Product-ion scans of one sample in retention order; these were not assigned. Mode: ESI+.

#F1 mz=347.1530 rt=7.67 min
138.0751[84]
145.1060[72]
245.0971[56]
266.1681[796]
275.1349[66]
287.1188[63]
287.1311[245]
305.1379[1000]
306.1409[87]
329.1978[87]

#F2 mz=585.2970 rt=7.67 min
207.0688[932]
218.1033[787]
238.1747[562]
257.0414[838]
412.3221[588]
413.1246[737]
419.2574[650]
427.2026[638]
508.1654[1000]
554.1296[638]

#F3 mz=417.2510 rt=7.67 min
176.1274[726]
218.1509[671]
227.1025[1000]
243.9608[726]
245.1650[671]
247.1000[698]
250.0683[603]
275.1621[575]
375.2150[657]
378.0850[712]

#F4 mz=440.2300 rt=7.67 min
133.0796[415]
173.0651[402]
189.0540[434]
229.0402[511]
271.1653[319]
315.7787[485]
326.1777[326]
397.3126[358]
399.1553[1000]
399.1814[661]

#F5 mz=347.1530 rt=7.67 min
110.9831[94]
231.1053[115]
243.1297[89]
244.1434[96]
266.1691[854]
266.1851[164]
287.1204[124]
305.1351[1000]
306.1333[167]
306.1526[131]

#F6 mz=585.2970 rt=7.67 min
83.0892[705]
149.0208[543]
215.0971[448]
409.1881[448]
413.1223[1000]
445.1732[609]
454.2590[410]
478.2202[619]
537.7961[667]
545.1429[600]

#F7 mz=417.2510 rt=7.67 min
101.0651[813]
109.0352[693]
238.0543[720]
248.0987[707]
283.1553[707]
303.2144[732]
312.1149[1000]
358.2158[840]
385.1433[693]
388.9527[787]

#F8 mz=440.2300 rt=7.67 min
145.1055[686]
229.0585[762]
275.1255[657]
337.2078[590]
394.2216[486]
397.1721[886]
399.1604[562]
400.1661[600]
400.2081[486]
440.2303[1000]

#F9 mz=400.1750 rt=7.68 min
135.0831[314]
196.1427[319]
260.0737[378]
297.2243[314]
301.1234[299]
325.1011[304]
328.1516[338]
344.1411[1000]
345.1416[285]
400.1708[358]

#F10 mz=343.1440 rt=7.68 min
107.0868[89]
121.1029[105]
135.0857[96]
135.1163[156]
135.1236[128]
163.1123[878]
191.1086[1000]
223.1315[376]
249.1694[82]
343.1437[138]

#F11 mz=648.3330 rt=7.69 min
176.0764[325]
329.1440[460]
399.1944[567]
406.7198[460]
481.6841[516]
504.0829[373]
589.3128[341]
607.2471[389]
630.2943[675]
639.2896[1000]

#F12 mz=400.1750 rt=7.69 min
149.0314[198]
154.0880[174]
180.1395[174]
272.0876[204]
283.1215[269]
284.1201[1000]
303.0589[167]
343.1296[189]
343.1515[275]
344.1376[626]

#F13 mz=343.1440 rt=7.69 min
107.0852[228]
135.0788[489]
135.1127[146]
135.1204[445]
145.0988[149]
163.1112[998]
191.1027[505]
191.1117[1000]
192.1161[152]
223.1320[214]

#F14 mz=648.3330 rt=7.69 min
172.1393[66]
207.0692[70]
357.0164[63]
397.1408[94]
435.2022[54]
561.7996[57]
631.2554[58]
631.3198[55]
631.3615[92]
648.3321[1000]

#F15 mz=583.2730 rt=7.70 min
163.0701[144]
254.1222[150]
286.1306[371]
388.2468[138]
427.1896[236]
448.9464[230]
499.1998[202]
543.1390[332]
566.3339[220]
583.2683[1000]

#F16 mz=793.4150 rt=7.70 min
157.0438[48]
207.0627[63]
208.0726[52]
329.1401[64]
496.8270[122]
643.2473[50]
711.9100[52]
725.3459[58]
782.3532[44]
793.4196[1000]

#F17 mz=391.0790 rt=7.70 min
163.1101[132]
191.1084[340]
206.1225[303]
216.1420[123]
243.0341[120]
251.1304[194]
253.0520[1000]
253.0644[335]
313.0767[513]
313.0894[175]

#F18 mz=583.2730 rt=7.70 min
151.0806[174]
160.1082[179]
229.1461[170]
280.1982[170]
340.1646[204]
348.6631[239]
361.1661[230]
428.2339[174]
530.7834[265]
543.1499[1000]

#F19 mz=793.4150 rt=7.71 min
133.0984[48]
207.0659[121]
208.0699[41]
282.0860[47]
322.1674[41]
441.1992[50]
522.7880[76]
623.7005[65]
636.2706[53]
793.4196[1000]

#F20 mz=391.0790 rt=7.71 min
191.1077[80]
209.0459[129]
219.1057[77]
227.0362[117]
253.0546[1000]
281.0432[94]
285.0809[94]
313.0711[453]
313.0887[159]
331.0821[98]

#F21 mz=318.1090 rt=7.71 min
91.0576[96]
105.0338[1000]
123.0839[98]
171.1254[105]
201.0881[184]
237.0744[105]
238.0848[167]
269.1016[688]
297.0905[125]
297.1046[102]

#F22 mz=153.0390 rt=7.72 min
77.0351[55]
91.0595[67]
126.0456[54]
126.9601[55]
127.0530[451]
127.0608[166]
128.0561[117]
128.0640[202]
150.0451[76]
151.0556[1000]

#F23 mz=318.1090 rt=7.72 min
105.0322[1000]
105.0394[964]
169.1018[304]
171.1198[327]
197.0978[377]
201.0872[348]
237.0750[567]
239.0950[402]
269.1006[747]
297.0991[441]

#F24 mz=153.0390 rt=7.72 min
91.0540[43]
102.0518[66]
115.0525[62]
126.0482[180]
127.0550[665]
128.0562[49]
128.0650[128]
139.0511[48]
150.0499[77]
151.0543[1000]

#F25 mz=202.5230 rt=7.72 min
105.0712[195]
141.0723[262]
142.0802[209]
161.0384[255]
174.0512[407]
174.0667[229]
175.0612[220]
176.9740[173]
188.0711[239]
189.0725[1000]

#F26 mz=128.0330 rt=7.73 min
77.0390[31]
78.0493[91]
102.0470[1000]
103.0493[49]
103.0550[35]
126.0427[57]
126.0499[114]

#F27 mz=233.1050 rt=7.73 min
105.0332[568]
105.0405[273]
162.0495[248]
163.0562[574]
171.1143[375]
171.1227[314]
176.0638[265]
177.0780[759]
185.1372[350]
189.0750[1000]

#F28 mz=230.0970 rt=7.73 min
128.0624[155]
141.0674[223]
141.0771[162]
142.0737[465]
143.0766[149]
154.0736[359]
155.0819[1000]
170.1069[156]
204.0525[149]
230.0971[184]

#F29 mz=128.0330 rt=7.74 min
78.0482[146]
102.0471[1000]
103.0460[78]
103.0553[39]
126.0428[148]
126.0513[121]

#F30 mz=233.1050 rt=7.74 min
105.0325[526]
105.0388[353]
127.0282[297]
162.0546[691]
163.0573[554]
171.1184[689]
171.1248[253]
177.0729[540]
189.0734[1000]
191.0924[289]

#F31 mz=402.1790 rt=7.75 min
135.0928[483]
152.0000[474]
209.0828[621]
279.0502[440]
289.0935[793]
299.1372[974]
311.0878[586]
329.1543[629]
346.1472[672]
358.1892[1000]

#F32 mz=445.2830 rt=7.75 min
109.0296[558]
171.0203[545]
181.1254[597]
204.0773[766]
211.1131[519]
227.0389[753]
241.1686[545]
339.2136[1000]
362.8527[974]
404.2319[688]

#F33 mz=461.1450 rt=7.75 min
227.0242[1000]
230.1175[202]
275.1359[256]
299.0728[282]
373.1566[442]
374.1613[250]
401.2508[200]
412.1854[240]
415.2038[269]
421.1942[193]

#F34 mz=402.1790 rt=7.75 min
166.1256[506]
182.1257[691]
187.1213[519]
199.1103[913]
261.1451[481]
269.1227[753]
281.1762[494]
288.2096[457]
346.1498[1000]
347.1574[642]

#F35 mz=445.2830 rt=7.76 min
114.0929[447]
161.1261[534]
213.0554[569]
235.1089[545]
247.0709[1000]
286.0654[407]
357.1758[501]
357.1917[826]
404.2285[382]
445.2849[958]

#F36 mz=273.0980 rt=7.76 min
69.0359[432]
88.0780[778]
105.0723[975]
128.0737[457]
143.0896[815]
196.0750[444]
214.1592[1000]
217.1434[691]
255.1521[556]
259.2256[519]

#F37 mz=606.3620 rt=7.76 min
89.0646[671]
175.1026[559]
219.1214[785]
319.1844[405]
358.2029[513]
502.2808[367]
515.2839[1000]
516.2796[431]
545.3135[405]
582.9471[373]

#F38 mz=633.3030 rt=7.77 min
120.0565[850]
259.1371[1000]
291.1999[950]
308.1582[766]
310.1853[817]
482.0914[683]
587.3537[917]
590.3776[833]
593.2524[766]
610.2920[817]

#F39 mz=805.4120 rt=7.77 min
249.1349[22]
399.1933[18]
400.2028[18]
429.1727[15]
579.3048[15]
624.9075[24]
730.4330[22]
739.2598[24]
761.0808[20]
805.4189[1000]

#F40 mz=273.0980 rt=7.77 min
98.0262[540]
105.0332[1000]
105.0697[605]
150.9740[711]
168.0762[606]
176.0630[645]
181.0989[526]
212.1237[553]
213.1292[553]
214.1631[526]

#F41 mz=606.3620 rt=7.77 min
175.1124[453]
205.1218[359]
207.1182[337]
219.1429[475]
329.1421[1000]
351.2189[342]
383.1389[342]
456.2808[282]
501.2763[846]
516.2856[326]

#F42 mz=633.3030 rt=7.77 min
137.1024[386]
210.1208[395]
259.2190[377]
295.1888[535]
391.1329[465]
410.3305[640]
419.2047[491]
534.3406[614]
534.6838[491]
551.1511[1000]

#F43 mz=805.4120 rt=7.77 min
133.0821[17]
187.0586[13]
213.1308[13]
397.2062[12]
399.2068[55]
527.1756[13]
547.6172[14]
607.2425[12]
608.4899[14]
805.4213[1000]

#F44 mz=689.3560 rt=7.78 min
128.0708[238]
215.0979[243]
247.9830[233]
313.1577[412]
399.2070[1000]
626.1134[531]
633.8011[270]
660.3269[215]
680.3557[233]
680.8915[224]

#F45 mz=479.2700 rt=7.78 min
83.0872[490]
186.1202[702]
187.0722[634]
231.0910[485]
252.1342[452]
353.8647[1000]
392.2528[433]
417.3047[683]
420.0579[461]
438.2010[470]

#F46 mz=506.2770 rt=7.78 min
229.0425[829]
265.1160[894]
267.1456[829]
352.2524[644]
365.1321[881]
378.2264[894]
403.1557[1000]
408.1412[618]
462.2745[631]
488.2367[592]

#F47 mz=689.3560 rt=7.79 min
215.1509[313]
233.0663[218]
265.1111[486]
399.2050[285]
400.2030[1000]
417.1785[223]
423.1817[324]
537.8586[341]
608.1288[335]
648.2637[262]

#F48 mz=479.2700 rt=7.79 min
147.1280[205]
210.1519[84]
255.0543[93]
288.1431[91]
302.1870[123]
397.3073[84]
408.2264[88]
436.2110[104]
445.1717[104]
479.2706[1000]

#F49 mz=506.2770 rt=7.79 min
105.0759[469]
167.1109[451]
191.0795[460]
239.0983[504]
265.1084[1000]
291.1506[398]
319.1005[398]
403.1502[469]
444.2050[558]
506.2718[559]

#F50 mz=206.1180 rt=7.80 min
77.0406[273]
83.0609[77]
94.0643[1000]
94.0694[399]
95.0676[171]
98.9624[70]
107.0828[81]
121.0292[463]
145.0769[69]
149.0250[829]

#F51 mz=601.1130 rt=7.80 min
171.0077[53]
207.0611[82]
207.0706[97]
229.0461[478]
329.1320[64]
413.1264[168]
414.1198[98]
435.1200[132]
453.1148[1000]
454.1193[275]

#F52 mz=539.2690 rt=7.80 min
131.1120[523]
195.1236[311]
287.1028[331]
333.2386[258]
350.1368[318]
366.2168[1000]
437.2470[298]
457.2350[325]
507.7127[305]
531.2965[278]

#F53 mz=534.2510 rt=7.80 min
151.1194[580]
189.1707[557]
264.1134[659]
307.1476[705]
320.2195[580]
333.1786[739]
372.2025[1000]
391.1768[807]
474.2550[580]
488.2877[818]

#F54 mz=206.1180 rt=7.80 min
77.0393[210]
93.0567[56]
94.0667[1000]
121.0259[253]
121.0333[216]
124.9931[35]
129.0711[43]
149.0229[253]
156.0950[61]
157.1060[190]

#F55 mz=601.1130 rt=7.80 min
207.0592[45]
207.0679[112]
229.0479[416]
329.1376[101]
395.0841[54]
413.1093[41]
413.1242[164]
435.1015[61]
453.1156[1000]
454.1195[211]

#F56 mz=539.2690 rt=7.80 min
147.1210[552]
179.1021[645]
239.0867[671]
281.0984[632]
281.1159[829]
309.1494[1000]
332.1909[987]
367.1334[579]
392.2953[566]
453.1848[658]

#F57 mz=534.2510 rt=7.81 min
91.0592[218]
149.0276[182]
182.0787[213]
207.0696[170]
265.1005[307]
289.1422[320]
388.1803[209]
433.2019[249]
476.3104[200]
534.2510[1000]

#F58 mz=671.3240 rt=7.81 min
257.1591[45]
327.1430[48]
399.1980[1000]
400.2031[145]
400.2194[44]
411.2651[34]
455.1327[32]
537.2555[32]
611.3167[70]
625.1142[43]

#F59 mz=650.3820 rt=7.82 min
103.0405[400]
133.0906[325]
147.0623[436]
307.1761[400]
479.1322[459]
499.2939[389]
551.1096[403]
551.2865[496]
559.3146[1000]
650.3856[872]

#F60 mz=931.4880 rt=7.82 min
471.1548[35]
544.1279[37]
600.3426[30]
757.6647[25]
784.3033[40]
795.8421[26]
824.7626[33]
861.4147[23]
891.3657[33]
931.4881[1000]

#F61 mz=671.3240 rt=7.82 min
386.1982[33]
399.1975[1000]
400.2024[91]
428.0180[47]
484.0557[73]
489.3001[39]
567.2848[30]
644.3784[43]

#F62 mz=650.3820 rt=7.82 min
175.1047[1000]
207.0644[958]
219.1349[667]
235.1519[819]
263.1672[548]
380.0622[709]
437.1376[643]
545.2911[878]
551.1152[809]
559.3356[541]

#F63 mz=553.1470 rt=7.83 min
101.0616[131]
207.0632[78]
236.1118[69]
265.1058[446]
305.0941[83]
453.0871[81]
453.1136[1000]
453.1309[292]
454.1104[88]
454.1279[208]

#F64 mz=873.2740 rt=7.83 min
475.0945[157]
475.1096[54]
623.1158[1000]
624.1011[83]
624.1278[246]
833.3860[50]
833.4170[47]
873.2832[165]

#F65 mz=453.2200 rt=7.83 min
133.0713[84]
189.0909[93]
210.1982[56]
227.1191[142]
289.1148[1000]
290.1052[54]
333.1895[58]
345.1667[55]
413.1689[60]
453.2173[176]

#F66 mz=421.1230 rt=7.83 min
71.0144[160]
129.0581[196]
137.0448[160]
149.0240[202]
157.0470[610]
207.0672[185]
215.0899[1000]
215.1045[197]
293.1164[266]
403.2506[227]

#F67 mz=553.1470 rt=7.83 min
149.0292[220]
160.0814[106]
207.0699[112]
265.1082[398]
266.1582[91]
305.0950[205]
305.1071[112]
453.1145[1000]
454.1118[214]
454.1301[195]

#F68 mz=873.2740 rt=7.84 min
475.0956[166]
476.0948[48]
568.2924[48]
623.1162[1000]
624.1089[108]
624.1277[106]
625.1151[35]
784.3947[59]
833.4003[138]
873.2776[230]

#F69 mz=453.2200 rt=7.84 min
191.1426[112]
210.1859[75]
247.0596[86]
264.1756[67]
289.1163[1000]
289.1296[317]
372.1441[82]
373.2115[154]
436.2691[61]
453.2243[139]

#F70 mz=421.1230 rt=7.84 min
87.0474[215]
127.0714[177]
129.0587[206]
136.1221[191]
157.0476[1000]
211.0621[214]
215.0875[342]
215.0968[473]
307.7087[174]
381.1968[170]

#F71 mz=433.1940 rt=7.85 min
125.0297[1000]
185.0356[802]
187.1089[692]
207.1531[934]
269.2047[714]
272.0992[582]
277.2163[527]
392.2012[659]
401.1919[615]
416.0631[593]

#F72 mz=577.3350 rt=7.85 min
265.1177[615]
337.1538[394]
355.0875[952]
413.1109[875]
413.1290[642]
420.2230[297]
500.3392[376]
505.3359[1000]
514.7554[303]
537.3073[315]

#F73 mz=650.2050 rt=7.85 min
131.0685[135]
229.0423[203]
229.0526[300]
229.0629[327]
324.1688[195]
383.1253[159]
453.1218[153]
455.1830[146]
551.1039[187]
551.1235[1000]

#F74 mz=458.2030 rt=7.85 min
121.0358[353]
129.0513[353]
141.1017[590]
289.1148[1000]
291.1392[532]
371.1482[365]
376.1366[391]
415.2017[487]
417.2111[423]
418.1979[353]

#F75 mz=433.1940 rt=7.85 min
149.0241[636]
151.0435[500]
187.1096[572]
204.0876[636]
291.1302[518]
310.0882[518]
313.2005[1000]
348.1438[554]
374.1779[636]
416.2924[600]

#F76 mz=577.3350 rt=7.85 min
146.1021[272]
205.0885[284]
236.0926[302]
292.1457[296]
355.0954[270]
437.2765[420]
474.9158[352]
489.2225[272]
505.3297[1000]
560.3222[463]

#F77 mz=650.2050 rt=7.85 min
163.0480[190]
177.1110[183]
207.0668[174]
335.0033[167]
481.2437[158]
551.1114[1000]
575.7796[206]
595.8369[209]
604.2345[228]
611.0972[222]

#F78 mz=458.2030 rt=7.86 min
97.0502[599]
157.0827[341]
197.1025[394]
289.1120[1000]
305.0992[371]
305.1923[394]
331.1160[576]
398.0024[515]
415.2399[349]
417.2297[379]

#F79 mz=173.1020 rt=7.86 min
91.0550[377]
105.0719[547]
115.0520[333]
117.0719[271]
128.0600[596]
129.0705[1000]
130.0761[269]
131.0856[305]
143.0872[563]
145.1004[314]

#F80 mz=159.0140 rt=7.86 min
77.0352[397]
77.0413[600]
91.0509[102]
103.0553[1000]
105.0335[240]
115.0569[112]
117.0764[104]
128.0646[112]
130.0761[89]
144.0864[86]

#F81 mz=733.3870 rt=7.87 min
133.0899[46]
287.1308[41]
383.2233[69]
469.8220[47]
472.2180[33]
564.7995[50]
578.0658[35]
697.3978[47]
716.4178[53]
733.3959[1000]

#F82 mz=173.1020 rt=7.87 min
77.0388[260]
91.0560[198]
115.0552[499]
127.0506[310]
128.0613[635]
129.0694[802]
143.0865[1000]
144.0837[193]
145.1022[295]
155.0905[243]

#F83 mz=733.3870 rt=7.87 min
133.0864[36]
280.0632[28]
348.1780[28]
425.2531[48]
463.2686[49]
465.1627[42]
676.1528[28]
697.3817[37]
729.1471[31]
733.3951[1000]

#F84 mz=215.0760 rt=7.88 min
127.0555[153]
129.0679[243]
141.0700[176]
153.0714[678]
153.0800[144]
154.0765[229]
155.0858[1000]
157.0988[135]
189.0739[140]
215.0797[171]

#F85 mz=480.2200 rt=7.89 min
201.1633[443]
207.0695[794]
238.1579[423]
327.1893[423]
331.1903[453]
348.2057[639]
389.1814[969]
416.1908[1000]
430.2581[464]
463.2458[565]

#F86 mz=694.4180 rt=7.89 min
103.0407[637]
219.1258[613]
351.2191[788]
381.2265[587]
504.2758[775]
552.7423[750]
580.3213[613]
635.3407[550]
659.4050[637]
677.3821[1000]

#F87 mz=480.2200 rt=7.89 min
109.1031[227]
183.1062[145]
213.0888[267]
221.0529[156]
264.1282[179]
277.1417[148]
304.1198[136]
439.1727[162]
463.2276[142]
480.2266[1000]

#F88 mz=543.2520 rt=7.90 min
248.1411[584]
255.1273[782]
293.1559[584]
295.1541[475]
430.7801[495]
502.2624[456]
514.2628[971]
514.7660[1000]
515.2836[654]
534.2610[773]

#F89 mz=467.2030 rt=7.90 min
229.0611[1000]
253.1971[434]
265.1039[485]
275.7268[505]
295.1409[444]
378.2576[444]
410.1905[444]
432.2530[441]
449.2871[455]
453.1681[455]

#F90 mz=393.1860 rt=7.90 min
184.2077[573]
193.0808[682]
194.1088[805]
275.2007[372]
294.1669[434]
311.2507[596]
312.0790[364]
352.2839[364]
375.2606[395]
393.1834[1000]

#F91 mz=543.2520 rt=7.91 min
186.1104[293]
203.0970[305]
250.1926[293]
293.0923[329]
360.6537[383]
500.2339[341]
514.2570[760]
515.2591[587]
534.2794[1000]
534.7733[671]

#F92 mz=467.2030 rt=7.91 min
162.9760[510]
180.1425[531]
206.1121[439]
217.1086[1000]
252.1248[632]
293.1191[449]
358.2342[449]
406.4240[520]
409.1922[653]
439.1987[694]

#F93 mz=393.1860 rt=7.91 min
94.0641[1000]
107.0697[598]
121.1053[609]
149.0444[670]
194.1122[980]
195.1110[577]
245.1341[712]
265.1944[629]
315.8578[650]
353.2085[639]

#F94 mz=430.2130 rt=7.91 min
136.0643[327]
205.0719[294]
208.9897[281]
210.0186[274]
263.1238[1000]
289.1191[353]
307.0912[281]
330.0648[359]
348.2683[248]
430.2184[714]

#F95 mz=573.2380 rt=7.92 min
106.8721[550]
149.0325[740]
207.0620[571]
265.1140[403]
297.0693[626]
323.1739[641]
367.1213[1000]
425.1643[955]
426.1768[802]
564.2794[473]

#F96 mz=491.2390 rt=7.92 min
250.1197[729]
267.1097[544]
288.1763[544]
309.1359[663]
323.1790[511]
347.1628[555]
397.1200[500]
403.2615[620]
437.2383[674]
474.2616[1000]

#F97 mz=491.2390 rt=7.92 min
102.0718[505]
149.0204[958]
165.0954[463]
223.1418[453]
251.1887[629]
307.1129[474]
382.2513[525]
392.2491[484]
410.0294[535]
473.2506[1000]

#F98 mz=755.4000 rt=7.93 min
464.1164[23]
484.2602[40]
496.0624[25]
618.6780[23]
658.2427[40]
666.4540[32]
701.8775[26]
729.3740[30]
739.4149[28]
755.4050[1000]

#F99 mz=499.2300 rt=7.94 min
93.0771[879]
135.0820[742]
181.0817[931]
227.1021[931]
287.1259[1000]
362.2721[914]
399.1656[707]
412.2739[966]
425.1609[793]
459.0408[914]

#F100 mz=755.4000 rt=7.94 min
175.0978[32]
351.1592[43]
357.1679[33]
409.1930[31]
519.3051[45]
576.2316[33]
610.1994[28]
679.4398[43]
680.7651[29]
755.4069[1000]

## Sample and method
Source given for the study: cover crops
Preparation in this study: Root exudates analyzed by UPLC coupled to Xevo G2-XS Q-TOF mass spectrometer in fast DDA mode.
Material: root exudate
Study: CoverCrop RootExudates LCMS/MS DDA
